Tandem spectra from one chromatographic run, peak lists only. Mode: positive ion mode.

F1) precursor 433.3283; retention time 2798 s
- m/z 85.010, intensità 36
- m/z 127.015, intensità 50
- m/z 141.023, intensità 59
- m/z 148.946, intensità 60
- m/z 275.040, intensità 100
- m/z 289.135, intensità 81
- m/z 293.189, intensità 22
- m/z 307.157, intensità 21
- m/z 320.945, intensità 17
- m/z 415.350, intensità 44

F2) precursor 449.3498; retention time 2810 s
- m/z 84.994, intensità 33
- m/z 99.003, intensità 23
- m/z 141.024, intensità 74
- m/z 142.015, intensità 60
- m/z 289.147, intensità 38
- m/z 290.107, intensità 90
- m/z 291.072, intensità 100
- m/z 308.128, intensità 22
- m/z 309.135, intensità 26
- m/z 449.351, intensità 18

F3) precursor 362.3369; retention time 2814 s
- m/z 94.953, intensità 5
- m/z 101.903, intensità 4
- m/z 122.127, intensità 5
- m/z 137.876, intensità 5
- m/z 177.116, intensità 4
- m/z 267.104, intensità 4
- m/z 273.828, intensità 5
- m/z 344.274, intensità 4
- m/z 344.337, intensità 5
- m/z 362.340, intensità 100

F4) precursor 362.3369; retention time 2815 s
- m/z 151.122, intensità 9
- m/z 302.153, intensità 26
- m/z 304.313, intensità 11
- m/z 306.285, intensità 13
- m/z 307.263, intensità 27
- m/z 320.199, intensità 19
- m/z 330.331, intensità 13
- m/z 344.392, intensità 100
- m/z 345.406, intensità 54
- m/z 354.181, intensità 18

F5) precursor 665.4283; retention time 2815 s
- m/z 149.059, intensità 9
- m/z 217.018, intensità 9
- m/z 479.228, intensità 13
- m/z 497.240, intensità 30
- m/z 535.295, intensità 41
- m/z 540.473, intensità 10
- m/z 541.476, intensità 47
- m/z 553.304, intensità 19
- m/z 591.357, intensità 72
- m/z 647.420, intensità 100

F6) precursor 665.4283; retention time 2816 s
- m/z 541.584, intensità 6
- m/z 591.459, intensità 13
- m/z 609.466, intensità 37
- m/z 647.547, intensità 100
- m/z 648.244, intensità 4

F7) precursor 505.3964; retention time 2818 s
- m/z 190.214, intensità 11
- m/z 193.160, intensità 8
- m/z 250.270, intensità 9
- m/z 301.248, intensità 9
- m/z 428.370, intensità 10
- m/z 444.674, intensità 11
- m/z 447.372, intensità 14
- m/z 464.468, intensità 13
- m/z 487.525, intensità 100
- m/z 488.583, intensità 38

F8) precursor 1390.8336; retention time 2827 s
- m/z 754.753, intensità 55
- m/z 905.723, intensità 40
- m/z 1033.806, intensità 33
- m/z 1174.760, intensità 36
- m/z 1213.640, intensità 54
- m/z 1254.721, intensità 35
- m/z 1316.135, intensità 70
- m/z 1359.449, intensità 100
- m/z 1372.807, intensità 54
- m/z 1373.730, intensità 33

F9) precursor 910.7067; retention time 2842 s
- m/z 283.173, intensità 37
- m/z 285.156, intensità 32
- m/z 650.589, intensità 100
- m/z 726.723, intensità 33
- m/z 728.661, intensità 34
- m/z 826.638, intensità 56
- m/z 850.630, intensità 42
- m/z 875.613, intensità 34
- m/z 892.538, intensità 67
- m/z 893.689, intensità 71

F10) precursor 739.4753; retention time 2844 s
- m/z 184.073, intensità 100
- m/z 185.076, intensità 15
- m/z 219.174, intensità 6
- m/z 227.200, intensità 11
- m/z 228.204, intensità 6
- m/z 229.205, intensità 4
- m/z 255.232, intensità 8
- m/z 256.233, intensità 8
- m/z 257.238, intensità 4
- m/z 521.353, intensità 5

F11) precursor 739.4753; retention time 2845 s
- m/z 183.985, intensità 83
- m/z 375.277, intensità 38
- m/z 376.288, intensità 47
- m/z 521.428, intensità 75
- m/z 598.583, intensità 28
- m/z 666.450, intensità 31
- m/z 680.558, intensità 78
- m/z 681.554, intensità 56
- m/z 710.104, intensità 83
- m/z 721.507, intensità 100

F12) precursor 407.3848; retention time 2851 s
- m/z 95.085, intensità 21
- m/z 109.101, intensità 35
- m/z 113.059, intensità 38
- m/z 123.116, intensità 36
- m/z 137.096, intensità 17
- m/z 137.132, intensità 29
- m/z 151.148, intensità 26
- m/z 155.106, intensità 19
- m/z 165.163, intensità 13
- m/z 407.384, intensità 100

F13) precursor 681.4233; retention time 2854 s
- m/z 184.073, intensità 20
- m/z 481.212, intensità 18
- m/z 513.238, intensità 100
- m/z 535.295, intensità 21
- m/z 537.274, intensità 30
- m/z 569.300, intensità 59
- m/z 591.358, intensità 21
- m/z 593.337, intensità 17
- m/z 625.361, intensità 12
- m/z 647.420, intensità 17

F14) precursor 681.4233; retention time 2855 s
- m/z 569.344, intensità 17
- m/z 625.383, intensità 100
- m/z 647.514, intensità 11

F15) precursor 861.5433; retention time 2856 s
- m/z 345.352, intensità 8
- m/z 469.397, intensità 13
- m/z 470.377, intensità 9
- m/z 471.393, intensità 11
- m/z 601.562, intensità 100
- m/z 662.607, intensità 14
- m/z 676.639, intensità 15
- m/z 715.446, intensità 14
- m/z 843.674, intensità 36
- m/z 844.609, intensità 18

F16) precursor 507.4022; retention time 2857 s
- m/z 327.328, intensità 8
- m/z 447.287, intensità 14
- m/z 449.358, intensità 11
- m/z 450.122, intensità 11
- m/z 461.480, intensità 9
- m/z 462.409, intensità 20
- m/z 475.422, intensità 25
- m/z 489.413, intensità 100
- m/z 490.454, intensità 18
- m/z 507.409, intensità 60

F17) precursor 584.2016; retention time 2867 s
- m/z 237.079, intensità 100
- m/z 238.079, intensità 32
- m/z 239.075, intensità 55
- m/z 311.097, intensità 6
- m/z 313.095, intensità 7

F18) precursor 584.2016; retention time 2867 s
- m/z 237.027, intensità 21
- m/z 238.020, intensità 9
- m/z 239.015, intensità 15
- m/z 373.078, intensità 5
- m/z 534.249, intensità 9
- m/z 535.131, intensità 100

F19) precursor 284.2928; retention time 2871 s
- m/z 156.116, intensità 5
- m/z 199.159, intensità 7
- m/z 224.136, intensità 9
- m/z 226.089, intensità 13
- m/z 242.192, intensità 10
- m/z 248.242, intensità 26
- m/z 249.224, intensità 24
- m/z 256.216, intensità 6
- m/z 266.248, intensità 99
- m/z 267.180, intensità 100

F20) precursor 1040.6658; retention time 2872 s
- m/z 518.681, intensità 9
- m/z 536.652, intensità 40
- m/z 554.637, intensità 6
- m/z 698.675, intensità 4
- m/z 716.519, intensità 5
- m/z 860.700, intensità 15
- m/z 878.853, intensità 6
- m/z 929.673, intensità 6
- m/z 955.492, intensità 4
- m/z 1022.726, intensità 100

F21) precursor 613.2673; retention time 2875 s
- m/z 239.145, intensità 52
- m/z 327.268, intensità 19
- m/z 339.951, intensità 26
- m/z 594.546, intensità 5
- m/z 596.134, intensità 100

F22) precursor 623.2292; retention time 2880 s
- m/z 313.287, intensità 15
- m/z 562.561, intensità 20
- m/z 563.536, intensità 38
- m/z 564.500, intensità 12
- m/z 565.507, intensità 22
- m/z 567.458, intensità 38
- m/z 587.560, intensità 12
- m/z 604.589, intensità 51
- m/z 605.497, intensità 100
- m/z 606.328, intensità 19

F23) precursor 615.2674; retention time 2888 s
- m/z 239.228, intensità 30
- m/z 241.291, intensità 11
- m/z 327.335, intensità 15
- m/z 328.342, intensità 22
- m/z 329.384, intensità 5
- m/z 340.138, intensità 6
- m/z 341.062, intensità 5
- m/z 342.056, intensità 16
- m/z 598.199, intensità 100

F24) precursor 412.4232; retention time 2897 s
- m/z 217.223, intensità 8
- m/z 218.029, intensità 9
- m/z 301.195, intensità 37
- m/z 342.329, intensità 13
- m/z 352.357, intensità 28
- m/z 353.370, intensità 7
- m/z 380.368, intensità 16
- m/z 381.444, intensità 7
- m/z 394.476, intensità 100
- m/z 395.417, intensità 38

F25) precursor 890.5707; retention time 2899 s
- m/z 268.979, intensità 5
- m/z 286.990, intensità 100
- m/z 287.993, intensità 15
- m/z 305.000, intensità 6
- m/z 728.456, intensità 5

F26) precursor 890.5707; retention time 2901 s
- m/z 286.944, intensità 100
- m/z 288.077, intensità 16
- m/z 585.559, intensità 7
- m/z 648.649, intensità 5
- m/z 803.507, intensità 15
- m/z 808.998, intensità 6
- m/z 831.534, intensità 12
- m/z 832.735, intensità 6
- m/z 872.913, intensità 38
- m/z 873.789, intensità 6

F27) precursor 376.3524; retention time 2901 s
- m/z 249.047, intensità 1
- m/z 272.828, intensità 1
- m/z 274.952, intensità 1
- m/z 293.185, intensità 2
- m/z 296.272, intensità 1
- m/z 302.187, intensità 2
- m/z 337.972, intensità 1
- m/z 376.354, intensità 100

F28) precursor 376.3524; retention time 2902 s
- m/z 135.099, intensità 2
- m/z 165.091, intensità 2
- m/z 293.239, intensità 2
- m/z 302.223, intensità 2
- m/z 320.354, intensità 2
- m/z 329.249, intensità 2
- m/z 341.164, intensità 2
- m/z 358.355, intensità 15
- m/z 359.308, intensità 14
- m/z 376.356, intensità 100

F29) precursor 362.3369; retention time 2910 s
- m/z 133.051, intensità 17
- m/z 203.053, intensità 12
- m/z 270.148, intensità 25
- m/z 302.205, intensità 18
- m/z 306.370, intensità 13
- m/z 319.364, intensità 14
- m/z 320.187, intensità 13
- m/z 331.311, intensità 14
- m/z 344.286, intensità 100
- m/z 345.253, intensità 24

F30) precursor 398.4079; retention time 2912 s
- m/z 198.938, intensità 13
- m/z 268.288, intensità 14
- m/z 299.092, intensità 70
- m/z 339.250, intensità 13
- m/z 340.220, intensità 12
- m/z 352.352, intensità 77
- m/z 370.423, intensità 52
- m/z 371.362, intensità 12
- m/z 380.336, intensità 100
- m/z 381.351, intensità 33

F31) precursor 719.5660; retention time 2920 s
- m/z 183.975, intensità 100
- m/z 701.612, intensità 18

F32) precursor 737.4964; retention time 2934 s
- m/z 183.969, intensità 57
- m/z 482.355, intensità 33
- m/z 596.575, intensità 100
- m/z 639.527, intensità 34
- m/z 677.532, intensità 22
- m/z 678.595, intensità 24
- m/z 679.749, intensità 28
- m/z 701.660, intensità 19
- m/z 718.631, intensità 25
- m/z 719.547, intensità 75

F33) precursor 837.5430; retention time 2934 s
- m/z 146.981, intensità 12
- m/z 184.073, intensità 100
- m/z 185.077, intensità 8
- m/z 332.784, intensità 5
- m/z 426.347, intensità 5
- m/z 569.455, intensità 23
- m/z 652.527, intensità 10
- m/z 693.445, intensità 10
- m/z 730.748, intensità 5
- m/z 752.504, intensità 9

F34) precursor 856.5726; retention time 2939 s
- m/z 183.996, intensità 100
- m/z 185.000, intensità 28
- m/z 185.966, intensità 9
- m/z 531.508, intensità 6
- m/z 671.691, intensità 7
- m/z 769.614, intensità 11
- m/z 796.475, intensità 6
- m/z 820.766, intensità 4
- m/z 822.477, intensità 6
- m/z 838.667, intensità 14

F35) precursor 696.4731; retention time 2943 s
- m/z 184.073, intensità 59
- m/z 186.077, intensità 27
- m/z 340.003, intensità 45
- m/z 527.256, intensità 40
- m/z 528.258, intensità 100
- m/z 536.300, intensità 36
- m/z 584.319, intensità 78
- m/z 592.361, intensità 37
- m/z 640.381, intensità 23
- m/z 648.422, intensità 25

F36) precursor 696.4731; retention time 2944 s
- m/z 584.328, intensità 3
- m/z 639.664, intensità 3
- m/z 640.464, intensità 17
- m/z 648.441, intensità 20
- m/z 679.450, intensità 100
- m/z 680.108, intensità 3

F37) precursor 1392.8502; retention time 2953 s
- m/z 600.826, intensità 45
- m/z 617.613, intensità 42
- m/z 861.652, intensità 62
- m/z 893.691, intensità 45
- m/z 996.815, intensità 48
- m/z 1223.227, intensità 54
- m/z 1315.141, intensità 100
- m/z 1319.984, intensità 80
- m/z 1328.912, intensità 67
- m/z 1385.146, intensità 45

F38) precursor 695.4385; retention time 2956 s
- m/z 184.073, intensità 81
- m/z 185.076, intensità 24
- m/z 186.077, intensità 22
- m/z 221.153, intensità 6
- m/z 340.003, intensità 100
- m/z 363.171, intensità 12
- m/z 479.231, intensità 4
- m/z 535.294, intensità 24
- m/z 591.357, intensità 22
- m/z 647.422, intensità 9

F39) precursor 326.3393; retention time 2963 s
- m/z 98.036, intensità 11
- m/z 126.027, intensità 100
- m/z 280.310, intensità 23
- m/z 294.298, intensità 31
- m/z 308.304, intensità 4

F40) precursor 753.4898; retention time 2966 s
- m/z 183.986, intensità 100
- m/z 570.514, intensità 4
- m/z 571.559, intensità 10
- m/z 613.577, intensità 3
- m/z 694.579, intensità 21
- m/z 695.562, intensità 61
- m/z 696.651, intensità 3
- m/z 736.592, intensità 9
- m/z 737.653, intensità 4

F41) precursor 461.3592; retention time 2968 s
- m/z 85.070, intensità 33
- m/z 99.050, intensità 40
- m/z 113.078, intensità 11
- m/z 141.043, intensità 75
- m/z 148.943, intensità 14
- m/z 155.064, intensità 69
- m/z 289.108, intensità 100
- m/z 303.084, intensità 93
- m/z 307.159, intensità 35
- m/z 321.224, intensità 27

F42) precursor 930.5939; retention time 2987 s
- m/z 287.002, intensità 21
- m/z 469.325, intensità 73
- m/z 470.361, intensità 82
- m/z 483.361, intensità 81
- m/z 484.436, intensità 100
- m/z 648.629, intensità 5
- m/z 688.596, intensità 5
- m/z 895.773, intensità 4
- m/z 912.787, intensità 14
- m/z 913.620, intensità 7

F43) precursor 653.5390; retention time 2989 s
- m/z 144.976, intensità 20
- m/z 171.086, intensità 22
- m/z 265.224, intensità 19
- m/z 341.311, intensità 61
- m/z 342.321, intensità 100
- m/z 343.322, intensità 50
- m/z 369.410, intensità 22
- m/z 371.419, intensità 28
- m/z 635.562, intensità 57
- m/z 636.523, intensità 24

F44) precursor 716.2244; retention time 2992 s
- m/z 184.073, intensità 100
- m/z 237.079, intensità 46
- m/z 266.998, intensità 12
- m/z 281.050, intensità 22
- m/z 285.009, intensità 12
- m/z 299.061, intensità 10
- m/z 341.017, intensità 44
- m/z 355.069, intensità 76
- m/z 359.027, intensità 19
- m/z 429.087, intensità 11

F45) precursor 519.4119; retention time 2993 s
- m/z 379.298, intensità 5
- m/z 445.278, intensità 5
- m/z 447.476, intensità 5
- m/z 459.409, intensità 14
- m/z 461.364, intensità 14
- m/z 463.412, intensità 12
- m/z 473.482, intensità 10
- m/z 483.521, intensità 5
- m/z 501.414, intensità 100
- m/z 502.419, intensità 9

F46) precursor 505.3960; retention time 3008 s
- m/z 361.660, intensità 7
- m/z 417.248, intensità 5
- m/z 445.373, intensità 10
- m/z 447.460, intensità 9
- m/z 463.393, intensità 4
- m/z 473.445, intensità 11
- m/z 477.555, intensità 4
- m/z 487.377, intensità 100
- m/z 488.370, intensità 21
- m/z 497.076, intensità 22

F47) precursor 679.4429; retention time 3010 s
- m/z 437.187, intensità 14
- m/z 439.203, intensità 6
- m/z 493.250, intensità 64
- m/z 494.252, intensità 6
- m/z 495.265, intensità 16
- m/z 549.312, intensità 100
- m/z 550.315, intensità 10
- m/z 605.374, intensità 35
- m/z 606.377, intensità 4
- m/z 661.437, intensità 4

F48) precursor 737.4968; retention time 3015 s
- m/z 184.073, intensità 100
- m/z 185.076, intensità 14
- m/z 327.173, intensità 7
- m/z 605.373, intensità 3
- m/z 639.438, intensità 34

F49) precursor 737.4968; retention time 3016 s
- m/z 184.009, intensità 72
- m/z 185.076, intensità 8
- m/z 481.222, intensità 5
- m/z 639.499, intensità 100
- m/z 678.898, intensità 5
- m/z 679.558, intensità 26
- m/z 719.425, intensità 9

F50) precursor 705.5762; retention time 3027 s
- m/z 125.000, intensità 7
- m/z 184.073, intensità 100
- m/z 185.076, intensità 27
- m/z 186.077, intensità 11

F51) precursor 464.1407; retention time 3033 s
- m/z 147.065, intensità 15
- m/z 149.044, intensità 23
- m/z 151.041, intensità 12
- m/z 326.984, intensità 8
- m/z 341.016, intensità 19
- m/z 342.017, intensità 17
- m/z 343.014, intensità 100
- m/z 359.027, intensità 8
- m/z 360.029, intensità 8
- m/z 361.025, intensità 44

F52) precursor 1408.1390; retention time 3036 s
- m/z 98.984, intensità 6
- m/z 125.000, intensità 15
- m/z 184.073, intensità 100
- m/z 185.076, intensità 13
- m/z 186.077, intensità 3

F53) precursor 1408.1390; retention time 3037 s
- m/z 686.763, intensità 3
- m/z 703.843, intensità 84
- m/z 704.697, intensità 100
- m/z 705.629, intensità 21
- m/z 717.723, intensità 3
- m/z 718.746, intensità 4
- m/z 886.817, intensità 48
- m/z 887.719, intensità 71
- m/z 888.663, intensità 19

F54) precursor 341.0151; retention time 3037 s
- m/z 81.021, intensità 4
- m/z 95.132, intensità 6
- m/z 97.058, intensità 5
- m/z 109.046, intensità 5
- m/z 122.994, intensità 4
- m/z 267.260, intensità 8
- m/z 285.273, intensità 17
- m/z 325.001, intensità 100

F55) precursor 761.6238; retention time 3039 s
- m/z 184.024, intensità 100
- m/z 185.069, intensità 10
- m/z 575.983, intensità 5
- m/z 576.698, intensità 13
- m/z 663.502, intensità 3
- m/z 702.689, intensità 5
- m/z 703.720, intensità 11
- m/z 743.839, intensità 6
- m/z 744.680, intensità 4

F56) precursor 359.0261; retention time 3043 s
- m/z 134.980, intensità 17
- m/z 184.011, intensità 25
- m/z 191.207, intensità 12
- m/z 240.187, intensità 12
- m/z 298.232, intensità 16
- m/z 303.237, intensità 11
- m/z 316.264, intensità 13
- m/z 341.162, intensità 100
- m/z 342.167, intensità 17
- m/z 343.238, intensità 17

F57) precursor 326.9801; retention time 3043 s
- m/z 98.096, intensità 1
- m/z 126.127, intensità 3
- m/z 310.963, intensità 1
- m/z 326.984, intensità 100

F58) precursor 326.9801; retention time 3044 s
- m/z 98.097, intensità 12
- m/z 126.083, intensità 100
- m/z 127.125, intensità 11
- m/z 251.003, intensità 41
- m/z 266.221, intensità 6
- m/z 267.084, intensità 11
- m/z 291.346, intensità 4
- m/z 308.230, intensità 6
- m/z 309.380, intensità 8

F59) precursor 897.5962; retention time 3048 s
- m/z 637.747, intensità 28
- m/z 703.716, intensità 100
- m/z 712.687, intensità 62
- m/z 724.647, intensità 12
- m/z 810.796, intensità 18
- m/z 811.623, intensità 11
- m/z 854.362, intensità 15
- m/z 865.157, intensità 13
- m/z 878.481, intensità 15
- m/z 879.829, intensità 19

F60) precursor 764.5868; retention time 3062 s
- m/z 183.946, intensità 8
- m/z 577.531, intensità 9
- m/z 578.582, intensità 11
- m/z 579.541, intensità 59
- m/z 623.527, intensità 26
- m/z 666.581, intensità 8
- m/z 705.781, intensità 3
- m/z 706.575, intensità 100

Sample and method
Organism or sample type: Homo sapiens
MS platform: LTQ Orbitrap Velos
Treatment: MERS-CoV delta35 mutant infection
Material: Calu-3 2B4 cells
Method: lipidomics, positive mode
Time: 0 hours
Title: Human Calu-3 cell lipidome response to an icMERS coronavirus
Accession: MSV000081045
